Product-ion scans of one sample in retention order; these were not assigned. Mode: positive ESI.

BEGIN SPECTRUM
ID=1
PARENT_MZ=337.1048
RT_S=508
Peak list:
	89.0596	38%
	169.0256	48%
	193.1166	40%
	197.1291	34%
	219.1533	33%
	268.1528	31%
	275.2831	36%
	277.1497	24%
	295.3225	4%
	318.3034	35%
	319.1481	31%
	335.1218	24%
	335.2077	37%
	337.1045	100%
END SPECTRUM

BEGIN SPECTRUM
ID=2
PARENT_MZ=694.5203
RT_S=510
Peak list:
	87.0412	36%
	95.0845	34%
	108.0853	44%
	117.0904	100%
	157.1256	34%
	166.1228	37%
	175.1318	82%
	186.1309	39%
	195.1384	32%
	244.1615	42%
	251.1929	34%
	270.7174	36%
	271.1821	32%
	273.1819	49%
	289.1882	34%
	291.2061	33%
	299.7250	45%
	302.2115	34%
	328.7499	33%
	329.7428	35%
	341.7334	36%
	386.7799	68%
	389.2403	44%
	415.8168	34%
	426.3024	32%
	444.8426	35%
	447.2945	85%
	505.3322	49%
	563.3746	33%
	607.4487	39%
	642.4006	42%
	661.4492	36%
	679.4333	50%
	686.5108	32%
	691.1108	36%
	692.4732	37%
END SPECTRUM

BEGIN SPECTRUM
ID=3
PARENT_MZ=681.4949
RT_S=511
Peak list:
	89.0595	61%
	99.1157	100%
	100.8849	42%
	117.0925	64%
	140.0735	60%
	146.0916	54%
	155.1028	65%
	177.1197	47%
	184.8935	41%
	186.8938	45%
	194.1317	61%
	221.1441	41%
	226.2161	50%
	227.1320	53%
	227.1979	54%
	254.2837	43%
	281.2652	59%
	291.2135	46%
	292.9086	40%
	309.2012	59%
	353.3494	54%
	385.2346	62%
	399.8142	56%
	447.7403	41%
	487.8679	44%
	488.8915	45%
	546.8317	46%
	569.3544	48%
	571.2628	42%
	598.9194	54%
	638.2656	42%
	671.9304	52%
	672.9820	48%
	674.0035	46%
	675.9299	41%
	681.4927	80%
END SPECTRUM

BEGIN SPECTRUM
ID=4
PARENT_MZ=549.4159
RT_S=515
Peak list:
	89.0602	42%
	99.1137	20%
	117.0889	15%
	133.0850	99%
	146.0918	17%
	155.1731	18%
	175.0957	18%
	177.1102	68%
	188.0965	24%
	195.2192	14%
	199.1210	13%
	232.1228	16%
	243.1501	32%
	254.1419	24%
	276.1509	30%
	304.6948	13%
	317.6957	21%
	333.1924	22%
	340.2288	14%
	341.3410	20%
	356.2949	21%
	385.3647	22%
	406.2491	53%
	406.7397	26%
	407.2502	13%
	414.7622	45%
	415.2573	19%
	415.7460	16%
	417.7346	13%
	528.9908	15%
	540.9023	100%
	541.4049	75%
	541.9041	58%
	543.3764	47%
	543.8784	20%
	549.4210	60%
END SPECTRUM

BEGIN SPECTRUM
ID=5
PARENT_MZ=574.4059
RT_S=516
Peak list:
	85.1011	36%
	89.0606	61%
	122.0596	34%
	133.0852	47%
	134.0901	51%
	135.1210	30%
	146.0918	39%
	169.1136	36%
	177.1101	51%
	178.1129	33%
	188.0999	74%
	210.1197	34%
	212.1590	34%
	221.1392	42%
	232.1311	56%
	243.1458	33%
	261.1323	32%
	289.1615	35%
	317.6936	42%
	341.3701	33%
	347.1572	31%
	419.2227	31%
	428.7650	40%
	439.7500	41%
	443.8416	34%
	529.4069	41%
	551.3001	32%
	562.9125	43%
	563.4166	76%
	563.9145	34%
	564.9003	34%
	565.3890	31%
	565.8890	32%
	571.4291	100%
	571.9326	76%
	572.4231	31%
END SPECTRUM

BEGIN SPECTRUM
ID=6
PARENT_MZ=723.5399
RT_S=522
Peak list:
	108.0850	43%
	117.0903	68%
	137.1064	36%
	157.1236	46%
	175.1358	100%
	186.1219	43%
	187.0300	37%
	204.1574	36%
	205.1471	39%
	215.1573	49%
	233.1718	72%
	241.2988	46%
	262.1949	37%
	270.7113	75%
	272.1589	37%
	273.1795	62%
	283.1993	42%
	291.2112	63%
	297.2698	43%
	320.2538	52%
	331.2260	35%
	331.7318	37%
	337.1049	72%
	349.2458	37%
	371.2402	52%
	375.3076	41%
	389.2540	54%
	407.3226	41%
	445.8375	40%
	447.2952	49%
	621.4116	37%
	656.5104	42%
	679.4678	40%
	715.5377	44%
	720.6235	52%
	723.5410	89%
END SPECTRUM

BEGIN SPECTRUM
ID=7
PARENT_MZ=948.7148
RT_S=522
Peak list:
	131.0665	11%
	133.0870	17%
	134.0894	11%
	177.1092	14%
	219.1300	21%
	258.8310	15%
	269.2480	11%
	322.8061	17%
	341.3335	15%
	351.1617	12%
	360.3289	14%
	368.3541	12%
	404.7430	11%
	412.8579	20%
	426.2744	10%
	429.2841	12%
	444.7846	13%
	446.8119	11%
	473.8456	20%
	513.1815	14%
	533.1369	11%
	533.2471	13%
	556.7844	17%
	557.3005	13%
	559.1807	11%
	560.4539	18%
	622.6487	13%
	674.1388	11%
	777.5680	16%
	810.5663	16%
	811.6476	14%
	822.6025	14%
	883.0510	11%
	900.0208	17%
	946.5646	13%
	948.7122	100%
END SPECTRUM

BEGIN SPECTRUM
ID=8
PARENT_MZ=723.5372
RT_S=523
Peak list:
	108.0834	47%
	117.0899	65%
	175.1329	42%
	184.8889	38%
	223.0969	47%
	233.1395	42%
	244.1650	44%
	253.1568	44%
	270.7061	100%
	273.1929	43%
	279.7208	38%
	282.1865	38%
	290.7255	47%
	291.2108	59%
	291.7311	50%
	310.1987	45%
	311.2156	41%
	322.2242	40%
	328.7528	69%
	329.2382	47%
	342.8999	40%
	360.2379	43%
	386.7961	69%
	387.2433	38%
	415.8239	49%
	445.3553	44%
	447.2926	49%
	480.9370	39%
	483.3260	49%
	505.3384	53%
	563.3680	87%
	586.6173	43%
	621.4293	40%
	715.0440	40%
	715.5167	51%
	715.5680	47%
END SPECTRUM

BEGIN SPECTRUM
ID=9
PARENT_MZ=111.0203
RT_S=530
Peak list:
	100.0163	61%
	109.0174	100%
END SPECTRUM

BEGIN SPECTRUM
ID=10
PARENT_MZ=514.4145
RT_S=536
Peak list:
	93.0659	17%
	106.9518	16%
	123.1139	19%
	135.1003	15%
	168.0786	12%
	175.1644	17%
	209.2159	20%
	225.1444	21%
	230.8867	21%
	239.1574	16%
	239.2896	20%
	243.1831	13%
	271.2054	16%
	281.2422	16%
	308.8033	21%
	308.8417	17%
	310.3073	16%
	312.2538	15%
	321.8817	15%
	347.8837	15%
	375.7814	12%
	376.8187	14%
	387.2041	15%
	398.3137	18%
	402.7737	16%
	420.7474	14%
	424.5195	14%
	424.8841	14%
	446.7866	21%
	447.3372	12%
	455.9258	28%
	493.2932	14%
	509.8185	15%
	511.4222	16%
	512.4027	14%
	514.4178	100%
END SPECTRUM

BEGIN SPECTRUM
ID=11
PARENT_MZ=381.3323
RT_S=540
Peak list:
	116.9830	33%
	123.1139	54%
	134.0924	31%
	184.8842	35%
	195.1193	33%
	216.9168	38%
	228.9576	31%
	243.9525	32%
	257.1133	29%
	298.7214	5%
	308.1295	13%
	321.9031	5%
	335.8831	35%
	352.8176	35%
	355.3051	39%
	366.8219	28%
	369.8588	12%
	381.3275	100%
END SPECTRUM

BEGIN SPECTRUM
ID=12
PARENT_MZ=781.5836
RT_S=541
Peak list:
	81.0841	47%
	97.1016	44%
	115.0741	57%
	117.0919	79%
	120.9925	40%
	136.0934	42%
	157.0995	37%
	157.1273	71%
	175.1359	89%
	193.1253	41%
	204.1535	40%
	215.1537	49%
	269.2461	57%
	270.7134	69%
	273.1958	37%
	290.2074	37%
	292.1918	38%
	305.2437	37%
	311.2958	39%
	338.2557	40%
	357.7715	73%
	371.2393	42%
	389.2582	58%
	473.8589	41%
	505.3357	51%
	563.3661	98%
	564.3705	41%
	598.9402	40%
	679.4617	42%
	737.4930	44%
	738.5276	37%
	773.0810	48%
	773.5655	52%
	774.0634	63%
	779.5223	42%
	781.5802	100%
END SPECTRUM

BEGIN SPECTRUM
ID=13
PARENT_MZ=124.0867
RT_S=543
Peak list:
	98.4401	26%
	124.0859	100%
END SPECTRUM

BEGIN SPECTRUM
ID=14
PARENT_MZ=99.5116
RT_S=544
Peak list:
	97.0104	100%
	99.5111	27%
END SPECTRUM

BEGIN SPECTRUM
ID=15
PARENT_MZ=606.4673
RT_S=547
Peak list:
	77.0173	25%
	115.1099	100%
	117.0898	32%
	159.1374	33%
	173.1538	63%
	175.1326	49%
	193.1496	26%
	200.9544	27%
	203.1613	36%
	233.1797	31%
	241.1872	31%
	249.2135	27%
	250.8779	24%
	253.1849	26%
	261.9518	30%
	270.2237	28%
	291.2303	38%
	293.1978	31%
	298.7415	25%
	385.8044	27%
	402.8268	28%
	417.2960	28%
	429.2709	24%
	430.2806	30%
	463.3621	29%
	497.1853	24%
	511.9159	29%
	554.6183	25%
	560.7117	26%
	596.9554	25%
	597.9454	24%
	598.4485	40%
	599.4496	27%
	600.4517	27%
	600.9342	29%
	604.7421	26%
END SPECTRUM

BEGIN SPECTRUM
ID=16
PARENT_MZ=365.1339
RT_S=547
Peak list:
	80.9515	26%
	90.9757	19%
	97.0955	17%
	101.0747	21%
	117.0925	20%
	123.0431	19%
	138.0107	19%
	158.9616	31%
	224.0506	13%
	226.9623	19%
	227.1709	15%
	270.8875	11%
	271.9420	26%
	277.8317	22%
	285.0484	20%
	296.8650	16%
	320.8014	11%
	329.2953	13%
	363.2321	18%
	365.1322	100%
END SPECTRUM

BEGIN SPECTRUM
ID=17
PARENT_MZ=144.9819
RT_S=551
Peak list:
	74.9898	3%
	103.9542	31%
	121.9257	24%
	121.9652	100%
	131.9628	32%
	144.9803	72%
END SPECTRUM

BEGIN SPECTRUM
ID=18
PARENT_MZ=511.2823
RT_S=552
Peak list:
	101.0568	9%
	121.0973	7%
	132.9920	12%
	133.0837	10%
	140.0690	10%
	142.9374	100%
	144.9324	9%
	160.9468	15%
	161.0785	9%
	175.9493	8%
	193.1609	7%
	207.1135	10%
	211.1468	7%
	211.1670	10%
	214.9361	10%
	217.0865	8%
	242.8483	7%
	260.8882	9%
	262.2514	9%
	283.1724	10%
	290.0208	8%
	316.2817	8%
	325.8023	9%
	346.8499	8%
	349.7957	8%
	379.8074	7%
	380.6757	8%
	381.3509	7%
	381.7974	10%
	468.3226	10%
	469.3729	8%
	491.4624	8%
	509.3292	9%
	509.3785	8%
	509.4099	8%
	511.2836	24%
END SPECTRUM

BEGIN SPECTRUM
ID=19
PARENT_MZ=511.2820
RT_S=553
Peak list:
	99.0624	4%
	133.0883	4%
	135.0887	4%
	142.9383	100%
	142.9690	4%
	143.1300	3%
	143.9402	3%
	144.9355	12%
	147.9914	4%
	158.9662	4%
	160.9481	15%
	161.1315	4%
	162.9509	4%
	177.1079	4%
	179.1784	4%
	184.8829	5%
	205.1869	4%
	237.1021	3%
	243.2326	4%
	277.0606	6%
	281.2522	4%
	283.2828	3%
	306.8973	5%
	359.7781	4%
	363.7860	4%
	371.1636	3%
	381.3393	4%
	382.3221	3%
	385.9768	3%
	445.7954	4%
	469.3815	7%
	473.1101	4%
	491.4493	4%
	491.8063	4%
	493.4123	4%
	511.2805	17%
END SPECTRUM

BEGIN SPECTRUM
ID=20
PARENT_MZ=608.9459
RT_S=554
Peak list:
	81.0303	29%
	99.0802	29%
	115.1102	100%
	117.9612	29%
	142.9398	38%
	144.0781	40%
	173.1533	41%
	174.1356	30%
	185.1317	50%
	214.1603	30%
	215.9282	29%
	225.0447	30%
	226.8723	32%
	230.9803	30%
	233.2032	30%
	243.1768	28%
	254.9566	34%
	269.7178	35%
	289.2427	30%
	331.2322	28%
	331.7353	28%
	355.0690	36%
	357.2825	32%
	369.3469	37%
	372.2444	30%
	415.3983	30%
	454.2888	29%
	476.3369	35%
	498.4325	40%
	525.9001	32%
	571.3301	28%
	581.4240	28%
	605.4228	32%
	606.5060	77%
	607.4138	41%
	608.9453	31%
END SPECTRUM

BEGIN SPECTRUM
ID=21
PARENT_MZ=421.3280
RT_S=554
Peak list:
	127.1521	10%
	133.0814	12%
	134.9547	8%
	147.0039	12%
	149.0222	20%
	171.0789	10%
	193.1472	9%
	196.1313	11%
	226.9526	10%
	239.1543	10%
	299.2473	10%
	302.8205	6%
	307.2193	13%
	333.3993	2%
	352.6682	3%
	352.8101	8%
	365.1181	7%
	377.3205	9%
	390.2063	8%
	395.2330	8%
	400.8808	10%
	402.8414	10%
	403.3243	10%
	403.3974	13%
	405.3180	12%
	405.3870	7%
	406.1519	3%
	406.3161	3%
	407.3306	8%
	408.7320	3%
	418.1702	5%
	419.2359	7%
	419.3493	32%
	421.3279	100%
END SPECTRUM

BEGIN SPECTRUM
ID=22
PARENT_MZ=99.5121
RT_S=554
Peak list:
	80.5586	46%
	94.0388	5%
	97.0095	54%
	99.5107	100%
END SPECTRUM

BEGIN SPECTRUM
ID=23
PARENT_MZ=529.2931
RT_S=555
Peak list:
	106.1043	15%
	142.9372	100%
	142.9730	32%
	143.9302	23%
	144.9479	21%
	149.1277	14%
	158.9912	26%
	173.1496	16%
	177.1140	24%
	190.9016	17%
	226.9735	18%
	243.1427	12%
	253.2232	18%
	282.2832	15%
	287.2851	18%
	316.2852	24%
	321.8708	11%
	329.2849	19%
	333.9003	19%
	343.7948	24%
	364.7800	25%
	365.2965	17%
	369.3542	11%
	404.2710	12%
	406.7689	16%
	463.3712	14%
	511.2782	75%
	511.3455	14%
	511.4894	13%
	512.2872	52%
	513.2947	19%
	519.8587	17%
	522.6045	14%
	524.8018	15%
	527.4693	23%
	529.2970	17%
END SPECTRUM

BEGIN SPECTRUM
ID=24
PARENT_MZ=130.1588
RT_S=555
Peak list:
	97.9476	12%
	98.9595	47%
	111.0197	38%
	120.0268	32%
	121.9124	31%
	126.9638	21%
	130.1569	100%
END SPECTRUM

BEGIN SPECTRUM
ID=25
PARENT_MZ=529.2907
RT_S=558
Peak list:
	142.9384	100%
	144.9312	23%
	158.9216	20%
	158.9637	23%
	159.1191	20%
	160.9474	31%
	161.0710	23%
	171.1569	24%
	175.0355	26%
	184.8857	18%
	190.9021	23%
	193.0505	15%
	203.0257	31%
	226.9586	14%
	231.1496	28%
	239.0222	20%
	283.2528	26%
	284.8140	20%
	338.3175	24%
	369.3582	18%
	421.6736	14%
	446.3245	14%
	447.2615	19%
	471.3304	14%
	490.4627	23%
	491.4493	18%
	509.3705	20%
	510.1597	23%
	510.3034	24%
	511.2855	60%
	512.2866	47%
	513.4202	25%
	526.4108	22%
	527.2449	28%
	527.2915	21%
	529.2914	18%
END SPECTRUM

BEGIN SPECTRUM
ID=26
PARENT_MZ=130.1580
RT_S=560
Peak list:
	111.0209	17%
	111.0652	13%
	114.0898	11%
	130.1574	100%
END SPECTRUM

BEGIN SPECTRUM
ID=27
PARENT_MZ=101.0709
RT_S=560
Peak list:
	82.3130	25%
	101.0704	100%
END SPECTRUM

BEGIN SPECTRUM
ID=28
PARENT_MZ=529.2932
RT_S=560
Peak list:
	132.1062	18%
	133.0951	12%
	142.9369	100%
	158.9617	23%
	160.9573	15%
	203.1757	13%
	225.1502	16%
	226.2223	16%
	226.9453	28%
	231.0134	15%
	264.2737	12%
	269.2151	21%
	271.9980	15%
	282.2626	18%
	282.2776	12%
	286.2818	15%
	318.3035	13%
	332.2314	11%
	363.1757	15%
	369.3312	11%
	381.3508	16%
	395.8140	17%
	402.7455	14%
	403.2722	14%
	491.4535	13%
	505.4557	11%
	505.8536	13%
	508.4751	13%
	511.2813	30%
	511.3251	12%
	512.2876	37%
	514.2761	11%
	521.8503	12%
	526.3853	18%
	527.3299	20%
	527.4099	15%
END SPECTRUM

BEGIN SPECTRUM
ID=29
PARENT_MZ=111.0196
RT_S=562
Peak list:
	97.0095	100%
END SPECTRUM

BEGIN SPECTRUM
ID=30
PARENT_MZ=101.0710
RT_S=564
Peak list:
	87.3458	5%
	101.0696	100%
END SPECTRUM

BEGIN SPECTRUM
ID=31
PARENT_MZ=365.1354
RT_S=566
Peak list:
	90.9790	55%
	95.9823	43%
	106.9580	52%
	111.1156	53%
	141.0826	51%
	151.0933	30%
	158.9687	27%
	184.8923	54%
	210.9130	51%
	226.9496	23%
	229.9633	46%
	257.2280	42%
	299.8667	36%
	316.8407	57%
	320.8767	62%
	349.2013	30%
	365.1333	100%
END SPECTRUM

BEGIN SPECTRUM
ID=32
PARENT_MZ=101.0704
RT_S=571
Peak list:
	100.5101	56%
	101.0710	100%
	101.5552	61%
END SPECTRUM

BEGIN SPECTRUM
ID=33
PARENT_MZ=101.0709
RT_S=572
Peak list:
	98.0048	20%
	101.0722	100%
END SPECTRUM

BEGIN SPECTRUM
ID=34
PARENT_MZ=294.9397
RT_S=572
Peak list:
	90.9767	27%
	128.9496	35%
	143.1040	39%
	147.0017	56%
	149.9155	5%
	158.9614	100%
	160.9677	48%
	163.0958	39%
	173.1525	17%
	174.9989	58%
	175.1357	53%
	226.9504	70%
	250.1047	42%
END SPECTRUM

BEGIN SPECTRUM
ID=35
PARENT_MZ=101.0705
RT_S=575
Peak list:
	101.0689	100%
END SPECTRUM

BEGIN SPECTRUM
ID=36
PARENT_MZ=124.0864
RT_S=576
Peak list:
	75.9014	11%
	124.0872	100%
END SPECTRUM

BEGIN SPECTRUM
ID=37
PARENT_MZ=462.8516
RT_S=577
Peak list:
	82.9926	29%
	90.9797	40%
	92.9796	27%
	99.1178	42%
	158.9584	30%
	176.9739	36%
	183.2028	20%
	184.8911	35%
	189.8434	35%
	203.8423	16%
	226.9523	100%
	227.0874	6%
	228.9004	19%
	252.8722	25%
	256.9985	22%
	265.1924	19%
	271.2643	33%
	273.2323	24%
	280.7590	4%
	282.8882	37%
	294.9300	19%
	296.8689	20%
	322.8668	33%
	326.8726	23%
	330.1947	26%
	336.9295	27%
	345.6810	4%
	348.7981	38%
	389.7705	4%
	396.6729	5%
	396.8352	21%
	397.7585	27%
	421.3511	26%
	444.2899	35%
	449.3998	16%
END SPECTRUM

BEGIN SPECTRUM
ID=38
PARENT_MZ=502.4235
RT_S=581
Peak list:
	120.9882	12%
	163.9093	8%
	175.1489	10%
	184.8870	11%
	190.9051	7%
	216.9668	7%
	218.9214	8%
	225.1536	5%
	226.2138	10%
	227.8372	7%
	227.9603	6%
	231.1982	11%
	250.8818	11%
	260.8534	8%
	264.9242	8%
	273.1867	9%
	284.8144	7%
	295.0943	6%
	302.8590	8%
	320.8486	10%
	323.8717	6%
	324.8026	7%
	350.2054	6%
	352.8031	7%
	353.8120	7%
	366.9290	8%
	370.2303	9%
	388.8572	10%
	434.7593	14%
	454.4293	8%
	496.3893	10%
	499.3879	9%
	500.1389	6%
	500.3318	7%
	500.3948	9%
	502.4198	100%
END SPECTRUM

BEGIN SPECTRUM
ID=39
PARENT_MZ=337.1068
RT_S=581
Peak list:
	80.9482	26%
	90.9798	26%
	107.0835	43%
	128.9609	23%
	132.9899	24%
	133.0862	33%
	184.8643	3%
	184.8913	29%
	216.9229	40%
	217.1279	20%
	219.0537	20%
	252.1240	32%
	267.0933	17%
	279.1895	7%
	319.2589	28%
	319.8915	33%
	337.1053	100%
END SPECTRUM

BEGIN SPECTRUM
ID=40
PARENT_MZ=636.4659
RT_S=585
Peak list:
	77.0574	54%
	99.1137	58%
	102.0664	58%
	113.0961	74%
	133.0860	54%
	135.1212	50%
	142.9848	50%
	147.1436	50%
	148.1267	61%
	159.1164	67%
	161.1329	66%
	165.1225	55%
	166.1638	67%
	193.1249	63%
	215.1663	53%
	226.9475	55%
	249.0049	65%
	261.8972	58%
	284.2570	64%
	284.7030	60%
	299.2654	94%
	322.2130	84%
	362.9290	50%
	377.7527	76%
	383.3623	100%
	384.3885	73%
	391.7467	50%
	413.7424	50%
	420.7918	65%
	430.9098	54%
	482.8404	53%
	561.3524	51%
	594.6363	65%
	633.4536	52%
	634.5280	58%
	636.4696	73%
END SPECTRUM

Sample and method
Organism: Homo sapiens
Mass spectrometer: maXis
This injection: method: C18 positive ESI, maXis Q-TOF; treatment: personal products resumed; clinical group: healthy; time: week 9; material: skin swab, Face
Data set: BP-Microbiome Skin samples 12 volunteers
